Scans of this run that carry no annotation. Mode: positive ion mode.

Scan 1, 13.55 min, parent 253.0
**+++, > 20 %** 198.9; 216.9; 235.0; 139.0; 236.9; 194.9; 200.9; 174.9; 181.0; 199.9; 203.9; 239.9; 156.9; 177.9; 178.5; 185.9; 207.0; 214.9

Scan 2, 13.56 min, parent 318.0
**+++, > 20 %** 204.9; 258.9; 266.0; 226.9; 99.4; 166.9; 225.9; 284.9; 294.9; 276.2; 141.1; 240.9; 238.9; 270.4; 271.9; 278.9; 288.2; 262.8

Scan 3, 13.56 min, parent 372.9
**+++, > 20 %** 354.9; 336.9; 337.9; 329.9; 337.8; 284.2; 346.9; 242.9; 243.9; 278.9; 305.2; 341.9; 332.9; 360.8; 352.9; 354.1; 355.9; 277.9

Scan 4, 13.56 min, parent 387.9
**+++, > 20 %** 300.9; 282.9; 274.9; 264.9; 302.3; 301.9; 234.9; 329.9; 387.8; 290.9; 277.9; 317.3; 328.9; 194.9; 216.4; 183.9; 310.9; 262.8

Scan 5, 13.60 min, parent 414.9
**+++, > 20 %** 280.9; 311.8; 331.9; 339.8; 350.9; 300.9; 276.8; 304.9; 292.8; 295.9; 316.4; 332.9; 342.8; 391.3; 308.9; 325.9; 291.9; 378.9

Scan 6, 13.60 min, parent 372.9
**+++, > 20 %** 318.9; 336.9; 316.9; 354.9; 355.9; 356.9; 237.5; 270.9; 284.5; 302.9; 287.5; 347.9; 311.9; 322.9; 324.3; 274.9; 276.4; 305.8

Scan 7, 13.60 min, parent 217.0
**+++, > 20 %** 198.9; 146.9; 194.9; 216.9; 156.4; 137.9; 175.9; 177.0; 208.9; 186.4; 157.9; 163.1; 187.9; 198.0; 157.0; 203.0; 140.9; 147.9

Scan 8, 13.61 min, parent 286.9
**+++, > 20 %** 198.9; 235.0; 272.9; 215.9; 260.9; 206.4; 226.9; 126.6; 191.9; 194.9; 54.5; 231.4; 204.9; 233.9; 200.9; 209.9; 111.0; 207.9

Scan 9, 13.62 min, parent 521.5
**+++, > 20 %** 442.5; 498.5; 462.8; 403.2; 368.5; 467.4; 507.5; 107.1; 423.8; 498.5; 433.5; 518.2; 405.5; 406.5; 433.8; 451.5; 386.5; 421.4

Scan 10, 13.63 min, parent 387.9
**+++, > 20 %** 328.9; 346.9; 310.9; 300.9; 282.9; 311.9; 214.9; 350.9; 283.9; 170.9; 269.9; 381.5; 260.9; 281.4; 357.2; 317.8; 329.4; 195.9

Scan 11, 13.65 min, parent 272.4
**+++, > 20 %** 234.9; 216.9; 186.9; 242.9; 198.9; 224.9; 206.9; 244.9; 173.9; 213.6; 231.1; 251.9; 205.9; 250.9; 221.9; 97.4; 230.3; 202.4

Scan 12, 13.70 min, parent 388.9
**+++, > 20 %** 310.9; 328.9; 336.9; 318.9; 300.9; 274.4; 315.3; 243.9; 287.9; 363.5; 332.0; 328.8; 276.9; 280.4; 343.9; 183.7; 267.9; 282.9

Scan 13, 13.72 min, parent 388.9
**+++, > 20 %** 310.9; 282.9; 300.9; 264.9; 346.9; 318.9; 254.9; 350.9; 328.9; 286.4; 294.5; 213.4; 288.9; 337.4; 323.3; 321.9; 225.9; 320.9

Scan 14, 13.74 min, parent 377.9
**+++, > 20 %** 346.9; 336.9; 300.8; 272.9; 329.9; 276.4; 348.9; 264.9; 328.9; 262.4; 282.8; 356.9; 272.4; 313.4; 344.4; 323.9; 212.9; 245.4

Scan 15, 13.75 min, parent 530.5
**+++, > 20 %** 474.8; 494.8; 443.5; 457.8; 492.9; 414.9; 456.8; 385.5; 472.8; 424.5; 358.0; 410.8; 405.9; 396.9; 450.5; 359.5; 380.0; 408.3

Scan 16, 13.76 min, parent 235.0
**+++, > 20 %** 198.9; 216.9; 199.9; 180.9; 208.9
**++, 5–20 %** 183.9; 140.9; 191.9; 134.9; 234.9; 200.9; 127.9; 177.9; 194.9; 132.9; 160.9; 183.4; 165.9

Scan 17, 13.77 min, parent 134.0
**+++, > 20 %** 116.9; 89.0; 116.0; 98.0; 121.1; 107.0; 120.9; 117.9; 112.0
**++, 5–20 %** 53.2; 92.7; 134.0; 90.3; 125.0; 129.8; 59.7; 91.6; 134.1

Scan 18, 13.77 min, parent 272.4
**+++, > 20 %** 216.9; 198.9; 235.0; 214.9; 262.9; 232.9; 253.0; 225.9; 215.9; 219.6; 230.9; 210.9; 170.9; 187.4; 222.4; 206.9; 95.1; 150.4

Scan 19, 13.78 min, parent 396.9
**+++, > 20 %** 359.9; 360.9; 378.9; 283.9; 301.2; 348.9; 302.9; 194.9; 291.9; 314.9; 275.9; 314.3; 311.9; 342.4; 377.9; 287.5; 281.4; 309.8

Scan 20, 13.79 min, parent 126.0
**+++, > 20 %** 116.9; 120.9; 120.9
**++, 5–20 %** 117.1

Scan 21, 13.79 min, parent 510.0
**+++, > 20 %** 370.9; 492.8; 415.5; 446.9; 360.4; 437.9; 499.5; 470.9; 426.5; 428.9; 353.9; 475.8; 415.9; 463.8; 499.0; 410.9; 468.8; 329.2

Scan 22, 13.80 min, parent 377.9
**+++, > 20 %** 346.9; 280.9; 359.9; 336.9; 377.9; 317.6; 303.5; 278.9; 288.9; 177.4; 300.4; 342.5; 282.3; 321.8; 372.4; 262.9; 327.9; 289.9

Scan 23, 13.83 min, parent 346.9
**+++, > 20 %** 215.9; 312.2; 79.7; 327.2; 229.9; 212.0; 223.4; 255.4; 326.9; 204.9; 242.9; 266.9; 235.9; 284.2; 263.4; 275.4; 339.5; 149.1

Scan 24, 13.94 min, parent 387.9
**+++, > 20 %** 328.9; 282.9; 300.9; 336.9; 269.9; 264.9; 296.8; 214.9; 319.9; 252.4; 283.9; 361.5; 371.9; 316.9; 215.9; 225.9; 263.9; 143.2

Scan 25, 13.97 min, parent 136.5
**+++, > 20 %** 116.9; 134.9; 98.5; 116.0; 118.9; 89.0; 80.0; 134.0; 116.5; 101.0; 99.0; 107.0; 120.9; 130.0; 125.0; 98.0; 127.5; 117.9

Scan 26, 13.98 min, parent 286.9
**+++, > 20 %** 237.9; 263.9; 216.9; 198.9; 228.9; 195.9; 238.4; 275.4; 188.2; 213.9; 225.9; 167.9; 198.4; 266.9; 225.9; 235.4; 269.9; 157.9

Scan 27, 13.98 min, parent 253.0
**+++, > 20 %** 198.9; 216.9; 235.0; 139.0; 217.9; 140.9; 199.9
**++, 5–20 %** 127.9; 183.9; 194.9; 212.9; 145.9; 165.9; 198.4; 200.9; 186.9; 195.9; 177.9

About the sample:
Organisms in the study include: Acropora yongei, Pocillopora damicornis, Bryopsis, Halimeda
MS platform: maXis
Method: maXis instrument
Data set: coral-algae laboratory interaction experiments
